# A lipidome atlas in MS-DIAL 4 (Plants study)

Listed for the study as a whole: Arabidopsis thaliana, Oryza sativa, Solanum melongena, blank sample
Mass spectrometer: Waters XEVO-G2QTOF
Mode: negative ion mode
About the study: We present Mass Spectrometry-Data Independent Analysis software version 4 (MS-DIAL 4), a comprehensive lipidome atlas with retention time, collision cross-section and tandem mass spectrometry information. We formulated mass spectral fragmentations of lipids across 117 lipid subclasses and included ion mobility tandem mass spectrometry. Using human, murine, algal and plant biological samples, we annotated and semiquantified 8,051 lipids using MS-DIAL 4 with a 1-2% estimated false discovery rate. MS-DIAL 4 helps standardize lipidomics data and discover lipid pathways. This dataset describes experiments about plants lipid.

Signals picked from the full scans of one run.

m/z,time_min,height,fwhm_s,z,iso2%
939.6675,5.47,4.7e2,7,-,-
908.6982,5.47,4.6e2,5,-,-
955.6453,5.47,3.4e2,6,-,-
231.9296,5.47,2.9e2,5,-,-
783.5967,5.47,2.7e2,11,-,-
764.5781,5.49,7.1e2,7,-,-
674.5833,5.49,5.9e2,6,-,-
825.6621,5.49,5.0e2,3,-,-
876.6228,5.49,4.6e2,8,-,-
693.4669,5.49,3.4e2,11,-,-
912.6732,5.49,2.8e2,3,-,-
736.6171,5.49,2.4e2,4,-,-
813.6313,5.50,6.6e2,6,-,-
720.6306,5.50,4.7e2,5,-,-
134.0361,5.50,3.4e2,17,-,-
726.6268,5.50,3.2e2,6,-,-
954.6562,5.52,5.7e2,7,-,-
107.0265,5.52,2.7e2,6,-,-
570.5282,5.53,5.7e2,4,-,-
896.5749,5.53,5.7e2,6,-,-
997.5712,5.53,5.5e2,4,-,-
866.5979,5.54,7.8e2,6,-,-
898.5342,5.54,4.6e2,5,-,-
868.6292,5.54,4.5e2,7,-,-
869.6552,5.54,3.4e2,6,-,-
139.0543,5.54,3.3e2,7,-,-
866.5874,5.56,6.6e2,7,-,-
1071.7339,5.56,3.8e2,7,-,-
148.0500,5.56,2.9e2,5,-,-
1072.7197,5.56,2.9e2,3,-,-
1017.6813,5.57,6.5e2,6,-,-
999.5513,5.57,5.5e2,5,-,-
980.5320,5.57,3.7e2,7,-,-
987.5574,5.58,6.2e2,4,-,-
1011.5769,5.58,5.2e2,6,-,-
996.5629,5.58,4.0e2,8,-,-
587.4996,5.58,3.4e2,7,-,-
197.8109,5.58,2.9e2,7,-,-
830.5818,5.58,2.7e2,4,-,-
695.4649,5.60,7.7e2,12,-,-
255.8248,5.60,4.1e2,6,-,-
1022.5411,5.60,3.3e2,5,-,-
957.5186,5.60,3.3e2,7,-,-
1059.7084,5.60,2.7e2,5,-,-
137.0067,5.62,2.7e2,12,-,-
996.5192,5.62,2.7e2,4,-,-
219.8445,5.62,2.6e2,8,-,-
901.6820,5.63,7.7e2,3,-,-
1005.7190,5.63,7.1e2,5,1,22
669.4495,5.63,4.6e2,8,-,-
1007.5145,5.63,3.9e2,6,-,-
998.6709,5.65,5.0e2,7,1,-
936.6353,5.65,3.6e2,5,-,-
704.6013,5.66,5.3e2,4,-,-
887.6969,5.66,4.3e2,3,-,-
142.8841,5.67,4.5e2,5,-,-
899.6776,5.67,3.8e2,11,-,-
845.6172,5.68,5.2e2,7,-,-
902.6618,5.68,4.2e2,5,-,-
844.6434,5.69,5.8e2,9,-,-
637.5907,5.69,2.9e2,4,-,-
810.5844,5.71,6.4e2,9,-,-
838.6161,5.75,7.6e2,8,1,-
770.6530,5.75,7.4e2,9,-,-
826.5546,5.75,6.8e2,8,-,-
797.6131,5.75,6.6e2,8,-,-
782.5365,5.75,5.6e2,7,-,-
695.4819,5.75,5.2e2,10,-,-
751.6369,5.75,4.2e2,7,-,-
859.4887,5.75,3.1e2,8,-,-
144.9258,5.77,4.5e2,9,-,-
1494.2494,5.77,4.5e2,8,-,-
136.0517,5.77,4.0e2,12,-,-
150.0679,5.77,2.7e2,10,-,-
1054.7244,5.77,2.6e2,10,-,-
875.6144,5.77,2.6e2,8,-,-
101.9341,5.80,5.2e2,13,-,-
127.0524,5.80,2.8e2,25,-,-
985.7068,5.82,4.2e2,3,-,-
123.0573,5.82,3.9e2,7,-,-
144.8819,5.83,5.4e2,9,-,-
1187.7177,5.83,2.8e2,3,-,-
1051.7533,5.84,6.8e2,2,-,-
423.4218,5.84,5.1e2,4,-,-
669.4618,5.84,4.9e2,3,-,-
231.9302,5.84,3.9e2,10,-,-
197.8098,5.84,3.3e2,3,-,-
909.6789,5.85,7.0e2,5,-,-
1090.7323,5.85,5.2e2,3,-,-
1141.7295,5.85,4.0e2,2,1,-
187.9447,5.85,3.5e2,2,-,-
697.4753,5.85,3.2e2,3,-,-
693.4520,5.85,3.8e2,2,1,-
669.4465,5.85,3.8e2,2,-,-
1003.7454,5.85,7.0e2,1,-,-
878.6389,5.85,3.6e2,3,-,-
1032.6696,5.85,3.2e2,2,-,-
1076.7597,5.85,2.8e2,2,-,-
840.6169,5.86,3.6e2,6,-,-
125.0374,5.86,2.5e2,2,-,-
224.8998,5.86,2.5e2,3,-,-
1125.7078,5.86,4.2e2,3,-,-
112.9871,5.86,3.3e2,4,-,-
1065.6947,5.87,5.5e2,4,-,-
1091.7299,5.87,3.4e2,2,-,-
802.5630,5.87,3.4e2,3,-,-
159.9757,5.87,5.5e2,6,-,-
895.6733,5.87,3.8e2,4,-,-
933.6144,5.87,3.8e2,2,-,-
887.6582,5.87,3.5e2,2,-,-
902.6930,5.87,2.6e2,6,-,-
1002.7360,5.88,5.1e2,7,-,-
136.0538,5.88,4.5e2,5,-,-
144.9229,5.88,3.0e2,13,-,-
759.6455,5.88,2.6e2,5,-,-
187.9425,5.88,2.8e2,5,-,-
150.0651,5.88,2.5e2,5,-,-
156.8925,5.88,2.5e2,3,-,-
821.6077,5.89,8.0e2,3,1,-
939.5241,5.89,7.0e2,4,-,-
226.9010,5.89,3.5e2,13,-,-
696.4593,5.89,3.1e2,13,-,-
838.6308,5.90,5.3e2,12,-,-
861.6288,5.90,3.9e2,5,-,-
1079.7480,5.90,3.4e2,4,-,-
106.0443,5.90,2.7e2,6,-,-
682.6368,5.92,7.3e2,5,1,-
698.6339,5.92,5.3e2,7,-,-
767.6557,5.92,4.3e2,3,-,-
909.6106,5.93,5.5e2,7,-,-
896.6662,5.93,3.5e2,8,-,-
563.5058,5.95,7.2e2,6,-,-
889.6770,5.97,7.1e2,10,1,-
808.6254,5.97,4.7e2,10,-,-
823.6078,5.97,4.2e2,7,-,-
926.6881,5.97,4.0e2,10,1,-
812.5735,5.97,3.7e2,5,-,-
123.0584,5.97,3.2e2,10,-,-
780.6091,5.99,6.2e2,14,-,-
780.6631,5.99,3.3e2,9,-,-
150.0696,5.99,2.6e2,10,-,-
754.6570,6.01,5.6e2,10,-,-
124.0519,6.01,5.1e2,16,-,-
762.5923,6.01,4.5e2,6,1,-
926.6581,6.01,2.5e2,10,-,-
924.5927,6.04,5.9e2,6,-,-
926.5680,6.04,5.8e2,5,-,-
148.0535,6.04,4.7e2,8,-,-
187.9455,6.04,3.1e2,5,-,-
245.9482,6.04,2.9e2,8,-,-
1523.2776,6.04,2.5e2,6,-,-
931.7168,6.05,6.2e2,7,1,-
894.6155,6.05,5.7e2,7,-,-
978.7509,6.05,5.6e2,5,-,-
897.6766,6.05,5.4e2,4,-,-
870.6227,6.05,4.8e2,8,-,-
863.6451,6.05,2.9e2,3,-,-
835.6301,6.06,6.0e2,7,1,-
1088.7450,6.06,5.8e2,9,-,-
102.9341,6.06,4.2e2,4,-,-
142.8817,6.06,4.1e2,9,-,-
137.0372,6.06,3.8e2,12,-,-
872.6712,6.08,6.5e2,7,-,-
159.9746,6.08,4.2e2,5,-,-
1087.7526,6.08,3.9e2,8,-,-
929.6880,6.08,3.2e2,8,-,-
896.6552,6.08,3.1e2,4,-,-
144.8833,6.09,3.0e2,8,-,-
902.6889,6.11,4.4e2,8,-,-
909.6743,6.11,3.6e2,12,-,-
113.0036,6.11,3.2e2,4,-,-
137.0108,6.11,3.2e2,11,-,-
1076.7433,6.12,4.5e2,4,-,-
693.4558,6.12,2.5e2,13,-,-
123.0550,6.14,4.8e2,4,-,-
1075.7539,6.14,4.5e2,6,-,-
672.4819,6.14,4.0e2,7,-,-
938.5408,6.15,5.7e2,8,-,-
142.8847,6.15,4.2e2,5,-,-
697.4767,6.15,2.8e2,19,-,-
106.0423,6.16,4.1e2,22,-,-
134.0378,6.16,3.7e2,7,-,-
148.0498,6.16,3.1e2,3,-,-
197.8079,6.16,2.9e2,5,-,-
577.5257,6.17,3.3e2,7,-,-
195.8125,6.17,2.7e2,2,-,-
702.6285,6.18,5.2e2,4,-,-
937.5418,6.18,4.5e2,11,-,-
231.9324,6.18,2.8e2,7,-,-
729.6319,6.18,5.3e2,4,-,-
187.9432,6.18,3.5e2,12,-,-
883.6626,6.19,7.4e2,8,-,-
123.0553,6.21,5.4e2,3,-,-
144.8797,6.21,4.6e2,6,-,-
127.0516,6.21,2.6e2,6,-,-
768.6786,6.23,4.9e2,4,-,-
898.6866,6.23,4.6e2,5,1,-
796.6745,6.23,4.3e2,7,-,-
766.6241,6.23,3.5e2,10,-,-
889.6668,6.23,3.3e2,5,1,-
897.6774,6.25,4.5e2,5,-,-
127.0544,6.25,3.4e2,5,-,-
601.5176,6.25,3.3e2,8,-,-
669.4504,6.25,2.6e2,11,-,-
798.6830,6.25,2.5e2,8,-,-
807.6151,6.26,7.9e2,6,-,-
741.6300,6.26,7.2e2,7,-,-
714.6207,6.26,5.5e2,6,-,-
866.6412,6.26,4.4e2,4,-,-
808.6048,6.26,3.9e2,5,-,-
810.5824,6.26,3.1e2,5,1,-
784.6723,6.27,3.1e2,5,-,-
766.6046,6.27,2.8e2,4,-,-
658.5730,6.29,3.5e2,9,-,-
901.6759,6.29,3.4e2,6,-,-
120.0575,6.29,3.3e2,6,-,-
944.7391,6.30,7.4e2,5,-,-
159.9742,6.30,6.6e2,5,-,-
901.6600,6.30,4.9e2,4,-,-
1127.7241,6.30,3.3e2,7,-,-
902.6633,6.31,6.6e2,7,-,-
1065.7283,6.31,3.1e2,7,-,-
122.0353,6.31,2.7e2,5,-,-
1129.7005,6.31,2.5e2,4,-,-
961.7364,6.32,4.4e2,3,-,-
826.6209,6.32,3.0e2,3,-,-
195.8125,6.32,4.2e2,7,-,-
142.8840,6.32,3.5e2,10,-,-
996.6949,6.32,2.5e2,3,-,-
231.9363,6.32,2.4e2,6,-,-
870.5529,6.33,5.3e2,7,-,-
1092.7539,6.33,4.4e2,5,1,-
938.5390,6.33,3.8e2,3,-,-
696.4767,6.33,3.7e2,2,-,-
940.6992,6.33,2.6e2,5,-,-
658.5842,6.33,2.4e2,3,-,-
106.0445,6.33,2.4e2,5,-,-
945.7374,6.33,4.9e2,8,-,-
137.0093,6.33,3.4e2,2,-,-
670.4561,6.33,2.7e2,2,-,-
134.0343,6.33,2.7e2,2,-,-
960.7356,6.34,8.0e2,5,-,-
1441.9052,6.34,5.0e2,1,1,-
187.9408,6.34,4.3e2,6,-,-
829.6650,6.34,5.4e2,3,-,-
150.0683,6.34,3.7e2,6,-,-
693.4570,6.34,3.3e2,2,-,-
942.6935,6.34,2.8e2,3,-,-
1091.7362,6.34,2.6e2,3,-,-
197.8088,6.34,6.1e2,3,-,-
842.6043,6.34,2.8e2,2,-,-
255.8235,6.34,2.7e2,2,-,-
1017.7623,6.34,2.7e2,2,-,-
110.0391,6.35,5.7e2,1,-,-
199.8074,6.35,5.0e2,2,-,-
888.6810,6.35,4.4e2,3,-,-
906.6767,6.35,3.8e2,3,-,-
1102.7521,6.35,2.8e2,3,-,-
693.4486,6.36,7.4e2,4,-,-
870.5782,6.36,5.8e2,2,-,-
231.9351,6.36,4.0e2,10,-,-
148.0519,6.36,3.6e2,3,-,-
245.9481,6.36,3.0e2,6,-,-
1441.9225,6.36,5.7e2,5,-,-
842.5894,6.36,3.8e2,2,-,-
929.7196,6.36,3.6e2,3,1,-
1058.7533,6.36,6.0e2,3,-,-
144.8794,6.36,4.9e2,3,-,-
760.6500,6.36,4.1e2,1,-,-
1443.9012,6.36,3.4e2,3,-,-
144.9243,6.36,3.3e2,4,-,-
862.6765,6.36,2.5e2,3,-,-
929.6982,6.37,5.4e2,3,-,-
144.8837,6.37,3.8e2,6,-,-
849.6303,6.37,3.5e2,5,-,-
697.4762,6.37,3.4e2,6,1,-
915.6758,6.37,3.2e2,2,-,-
673.4830,6.37,2.8e2,6,-,-
937.5283,6.38,6.5e2,6,-,-
1057.7797,6.38,6.3e2,3,1,28
985.7473,6.38,5.6e2,4,-,-
121.0428,6.38,3.2e2,3,-,-
451.4517,6.39,6.5e2,5,-,-
669.4472,6.39,5.5e2,3,-,-
136.0514,6.39,4.0e2,3,-,-
102.9332,6.39,2.8e2,2,-,-
917.7137,6.40,7.5e2,5,-,-
883.6492,6.40,6.5e2,5,-,-
672.4737,6.40,4.4e2,4,-,-
127.0515,6.40,3.0e2,6,-,-
918.6938,6.40,2.9e2,8,-,-
951.4958,6.40,2.7e2,4,-,-
937.5385,6.40,4.9e2,5,-,-
1043.7811,6.40,4.2e2,3,-,-
759.6458,6.40,4.1e2,4,-,-
937.6531,6.40,2.8e2,3,-,-
691.4612,6.40,2.6e2,4,-,-
914.6960,6.41,4.7e2,3,-,-
899.6999,6.41,3.5e2,4,-,-
851.6413,6.41,3.3e2,3,-,-
257.8195,6.42,2.7e2,5,-,-
749.6412,6.42,2.7e2,4,-,-
630.5562,6.42,2.6e2,4,-,-
958.7590,6.42,2.6e2,3,-,-
928.6857,6.43,4.8e2,3,-,-
726.6562,6.43,3.6e2,4,1,-
710.6690,6.43,2.9e2,4,-,-
842.6056,6.44,4.1e2,4,-,-
826.6097,6.44,3.1e2,6,-,-
601.5187,6.44,2.8e2,4,-,-
883.6623,6.44,6.3e2,3,-,-
695.4729,6.44,5.6e2,4,-,-
878.6575,6.44,4.4e2,5,-,-
1115.7840,6.44,3.8e2,4,1,-
142.8814,6.44,3.5e2,10,-,-
820.6271,6.44,3.4e2,6,-,-
1442.9061,6.44,3.2e2,2,-,-
927.7367,6.44,2.6e2,3,-,-
159.9793,6.45,6.5e2,14,-,-
925.6924,6.45,5.4e2,6,-,-
485.2769,6.45,2.6e2,3,-,-
912.6994,6.45,6.4e2,4,-,-
937.5314,6.45,5.2e2,4,-,-
915.6698,6.45,3.2e2,3,-,-
139.0536,6.45,2.4e2,3,-,-
1043.7570,6.47,4.5e2,6,1,-
759.6531,6.48,5.5e2,6,-,-
120.0573,6.48,2.6e2,5,-,-
760.6489,6.49,7.5e2,8,1,-
1068.7658,6.49,6.0e2,4,1,-
1073.7564,6.49,6.0e2,6,1,34
1041.7383,6.49,5.5e2,5,1,-
1165.7483,6.49,4.1e2,4,-,-
770.6945,6.49,3.6e2,5,-,-
1441.9103,6.49,3.3e2,3,-,-
1125.7168,6.49,2.5e2,4,-,-
1103.7306,6.50,7.4e2,5,1,60
696.4701,6.50,3.7e2,8,-,-
777.6873,6.50,3.3e2,5,-,-
914.6859,6.50,2.4e2,5,-,-
106.0420,6.50,4.7e2,3,-,-
156.9816,6.50,4.1e2,3,-,-
110.0359,6.50,4.0e2,4,-,-
1106.6890,6.51,2.5e2,3,-,-
884.6614,6.52,4.5e2,4,-,-
1074.7627,6.52,3.5e2,4,1,-
1073.7410,6.53,5.6e2,5,-,-
1012.7782,6.53,4.9e2,3,-,-
591.5406,6.53,7.6e2,4,-,-
891.6708,6.53,3.4e2,3,-,-
952.6310,6.53,3.3e2,2,-,-
130.0402,6.53,3.1e2,4,-,-
575.4984,6.53,3.0e2,4,-,-
144.8802,6.54,4.6e2,11,-,-
142.8841,6.54,3.8e2,3,-,-
1041.7548,6.54,3.3e2,3,-,-
1129.7334,6.54,5.3e2,4,-,-
1443.9459,6.54,6.6e2,2,-,-
787.5658,6.54,3.3e2,2,-,-
863.6600,6.54,2.8e2,8,-,-
786.5736,6.54,2.7e2,3,-,-
865.6652,6.54,2.6e2,2,-,-
1115.7710,6.54,2.4e2,1,-,-
863.6419,6.55,3.7e2,2,-,-
870.6255,6.55,2.8e2,4,-,-
148.0535,6.55,2.6e2,3,-,-
693.4536,6.55,5.3e2,7,-,-
768.6819,6.55,5.2e2,1,-,-
546.5025,6.55,4.9e2,2,-,-
1095.7641,6.55,3.2e2,2,-,-
617.5250,6.55,3.1e2,3,-,-
616.5314,6.55,2.7e2,6,-,-
899.6980,6.56,4.0e2,2,-,-
689.5845,6.56,3.8e2,3,1,-
903.6660,6.56,3.7e2,2,-,-
1100.7701,6.56,3.4e2,2,-,-
915.7232,6.56,3.0e2,6,-,-
770.6822,6.56,5.3e2,4,-,-
932.6933,6.56,3.9e2,2,-,-
201.9590,6.56,3.1e2,2,-,-
662.5589,6.56,2.8e2,3,-,-
127.0516,6.56,2.8e2,4,-,-
1067.7698,6.56,2.4e2,2,-,-
694.4373,6.56,4.8e2,3,-,-
144.9221,6.56,3.1e2,3,-,-
121.0393,6.56,3.0e2,3,-,-
156.9784,6.56,2.6e2,2,-,-
876.6564,6.57,7.8e2,5,1,-
195.8078,6.57,3.6e2,3,-,-
615.5448,6.58,6.1e2,3,-,-
899.7137,6.58,4.6e2,3,-,-
925.7184,6.58,2.8e2,4,-,-
760.6615,6.59,5.4e2,5,-,-
845.7070,6.59,2.7e2,6,-,-
902.6729,6.59,7.4e2,6,1,-
1445.9490,6.59,7.2e2,3,-,-
159.9763,6.59,6.5e2,10,-,-
197.8085,6.59,6.4e2,6,-,-
877.6565,6.59,6.2e2,3,-,-
913.7022,6.59,4.2e2,4,-,-
